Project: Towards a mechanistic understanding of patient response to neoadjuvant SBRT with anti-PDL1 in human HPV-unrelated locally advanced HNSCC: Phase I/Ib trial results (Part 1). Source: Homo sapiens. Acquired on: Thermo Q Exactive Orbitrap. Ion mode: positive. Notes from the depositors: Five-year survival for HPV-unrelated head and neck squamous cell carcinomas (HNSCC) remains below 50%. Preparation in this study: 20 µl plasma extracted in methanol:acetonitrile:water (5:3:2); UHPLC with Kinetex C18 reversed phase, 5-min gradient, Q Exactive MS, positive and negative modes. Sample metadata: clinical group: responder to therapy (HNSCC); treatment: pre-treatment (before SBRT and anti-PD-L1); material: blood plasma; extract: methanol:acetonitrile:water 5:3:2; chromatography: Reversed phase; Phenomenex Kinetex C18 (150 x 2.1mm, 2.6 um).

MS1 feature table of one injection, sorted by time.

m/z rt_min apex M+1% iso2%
147.113 4.34 3.1e4 - -
125.038 4.34 3.1e4 - -
303.023 4.34 3.0e4 - -
379.990 4.34 2.6e4 - -
152.082 4.34 2.5e4 - -
269.247 4.34 3.0e4 - -
181.122 4.35 3.7e4 - -
224.067 4.35 3.6e4 - -
877.277 4.35 3.6e4 - -
153.055 4.35 3.3e4 - -
81.034 4.35 3.2e4 - -
290.311 4.36 9.3e4 - -
178.086 4.36 3.8e4 - -
124.059 4.36 2.4e4 - -
132.068 4.37 3.9e4 - -
140.034 4.37 2.9e4 - -
253.216 4.37 2.8e4 - -
127.058 4.37 2.6e4 - -
207.033 4.37 2.6e4 - -
140.070 4.38 8.1e4 - -
166.991 4.38 2.7e4 - -
183.102 4.38 3.9e4 - -
214.107 4.38 3.0e4 - -
151.087 4.38 2.3e4 - -
70.041 4.39 3.3e4 - -
172.206 4.39 2.8e4 - -
171.065 4.39 2.3e4 - -
111.064 4.40 2.4e4 - -
75.101 4.40 4.0e4 - -
99.081 4.40 3.5e4 - -
104.031 4.40 3.1e4 - -
88.113 4.40 3.0e4 - -
329.030 4.40 3.0e4 - -
175.533 4.41 4.4e4 - -
185.081 4.41 3.8e4 - -
145.041 4.41 3.0e4 - -
116.043 4.41 2.9e4 - -
150.055 4.41 2.7e4 - -
353.036 4.41 2.5e4 - -
249.108 4.42 3.6e4 - -
235.133 4.42 3.5e4 - -
429.089 4.42 3.4e4 - -
198.992 4.42 3.1e4 - -
352.015 4.42 3.0e4 - -
174.076 4.42 2.9e4 - -
303.023 4.42 2.6e4 - -
290.310 4.43 8.2e4 - -
295.925 4.43 8.2e4 - -
293.007 4.43 3.3e4 - -
195.102 4.44 3.3e4 - -
99.092 4.44 3.0e4 - -
201.972 4.44 2.6e4 - -
332.206 4.45 4.1e4 - -
297.243 4.45 3.8e4 - -
374.098 4.45 3.1e4 - -
521.117 4.45 2.7e4 - -
129.091 4.45 2.4e4 - -
94.066 4.45 4.1e4 - -
83.038 4.45 3.4e4 - -
269.107 4.45 2.5e4 - -
293.232 4.46 6.1e4 - -
357.066 4.46 3.5e4 - -
168.123 4.46 3.5e4 - -
209.154 4.46 3.4e4 - -
71.061 4.46 3.3e4 - -
331.283 4.46 3.3e4 - -
174.128 4.46 3.1e4 - -
269.247 4.46 3.0e4 - -
156.077 4.46 2.9e4 - -
290.304 4.46 1.0e5 - -
295.931 4.46 9.6e4 - -
110.009 4.46 3.7e4 - -
149.060 4.46 3.5e4 - -
190.107 4.46 3.0e4 - -
107.086 4.46 2.9e4 - -
150.027 4.46 2.6e4 - -
196.154 4.48 5.3e4 - -
107.071 4.48 3.1e4 - -
88.113 4.48 3.0e4 - -
182.058 4.48 2.8e4 - -
164.067 4.48 2.5e4 - -
129.074 4.49 3.6e4 - -
113.096 4.49 2.9e4 - -
235.133 4.49 2.8e4 - -
290.310 4.49 1.2e5 - -
295.925 4.49 1.1e5 - -
185.117 4.49 3.3e4 - -
166.050 4.49 3.1e4 - -
268.978 4.49 3.0e4 - -
94.547 4.49 3.0e4 - -
115.070 4.49 2.9e4 - -
224.128 4.49 2.6e4 - -
87.081 4.49 2.3e4 - -
81.034 4.50 3.7e4 - -
469.177 4.50 2.9e4 - -
207.033 4.50 2.8e4 - -
165.983 4.50 2.8e4 - -
137.071 4.50 2.6e4 - -
216.123 4.50 2.5e4 - -
225.185 4.50 2.5e4 - -
353.026 4.50 3.6e4 - -
212.091 4.50 3.2e4 - -
85.048 4.51 3.7e4 - -
115.087 4.51 3.1e4 - -
141.102 4.51 2.5e4 - -
263.149 4.51 2.5e4 - -
406.138 4.52 2.5e4 - -
116.043 4.52 2.5e4 - -
200.092 4.52 3.5e4 - -
150.091 4.52 2.3e4 - -
350.014 4.53 6.5e4 - -
156.042 4.53 4.8e4 - -
357.066 4.53 3.5e4 - -
102.971 4.53 2.9e4 - -
70.041 4.54 3.1e4 - -
359.007 4.55 3.6e4 - -
73.029 4.55 2.6e4 - -
133.101 4.55 2.5e4 - -
140.070 4.55 6.6e4 - -
167.081 4.55 3.3e4 - -
171.065 4.55 3.3e4 - -
100.033 4.55 3.1e4 - -
324.002 4.55 3.0e4 - -
185.081 4.55 3.0e4 - -
333.051 4.55 3.0e4 - -
249.108 4.55 2.9e4 - -
140.034 4.55 2.8e4 - -
216.123 4.55 2.4e4 - -
338.017 4.56 3.0e4 - -
162.007 4.56 3.0e4 - -
201.972 4.56 2.5e4 - -
290.312 4.56 6.4e4 - -
295.922 4.56 5.9e4 - -
237.221 4.56 3.1e4 - -
269.247 4.56 3.0e4 - -
373.016 4.57 3.5e4 - -
168.123 4.57 3.0e4 - -
253.216 4.57 2.7e4 - -
667.175 4.58 5.0e4 - -
292.961 4.58 4.8e4 - -
612.161 4.58 3.5e4 - -
482.154 4.58 3.4e4 - -
186.112 4.58 2.5e4 - -
129.091 4.58 2.2e4 - -
355.012 4.58 7.9e4 - -
357.008 4.58 4.7e4 - -
521.117 4.58 3.6e4 - -
331.283 4.58 2.9e4 - -
188.092 4.58 2.8e4 - -
293.007 4.59 4.0e4 - -
658.223 4.59 3.9e4 - -
539.145 4.59 3.4e4 - -
99.092 4.59 3.1e4 - -
207.033 4.59 3.0e4 - -
368.998 4.59 2.9e4 - -
339.038 4.59 2.6e4 - -
129.074 4.59 2.6e4 - -
182.058 4.59 2.4e4 - -
429.088 4.59 3.2e4 - -
359.027 4.59 2.8e4 - -
595.135 4.59 2.5e4 - -
116.043 4.59 2.0e4 - -
83.537 4.61 2.4e4 - -
147.076 4.61 2.0e4 - -
185.983 4.61 3.4e4 - -
147.065 4.61 3.3e4 - -
213.148 4.61 2.5e4 - -
227.164 4.61 2.3e4 - -
187.133 4.61 2.3e4 - -
290.308 4.62 6.8e4 - -
295.927 4.62 6.8e4 - -
119.086 4.62 2.1e4 - -
180.990 4.62 1.9e4 - -
156.042 4.62 5.1e4 - -
100.012 4.62 2.9e4 - -
176.972 4.62 2.4e4 - -
117.103 4.63 2.5e4 - -
140.070 4.64 6.8e4 - -
127.075 4.64 6.7e4 - -
179.107 4.65 3.3e4 - -
100.033 4.65 2.8e4 - -
113.096 4.65 2.7e4 - -
332.057 4.65 2.6e4 - -
103.087 4.66 3.6e4 - -
214.123 4.66 2.8e4 - -
95.050 4.66 2.5e4 - -
333.050 4.66 2.2e4 - -
269.247 4.67 3.2e4 - -
100.510 4.67 2.9e4 - -
128.046 4.67 1.9e4 - -
87.081 4.67 2.8e4 - -
200.201 4.67 2.6e4 - -
297.243 4.68 3.0e4 - -
293.007 4.68 2.3e4 - -
94.546 4.70 3.8e4 - -
140.070 4.70 7.3e4 - -
293.234 4.70 3.1e4 - -
109.065 4.70 3.0e4 - -
128.951 4.70 2.9e4 - -
221.117 4.70 2.7e4 - -
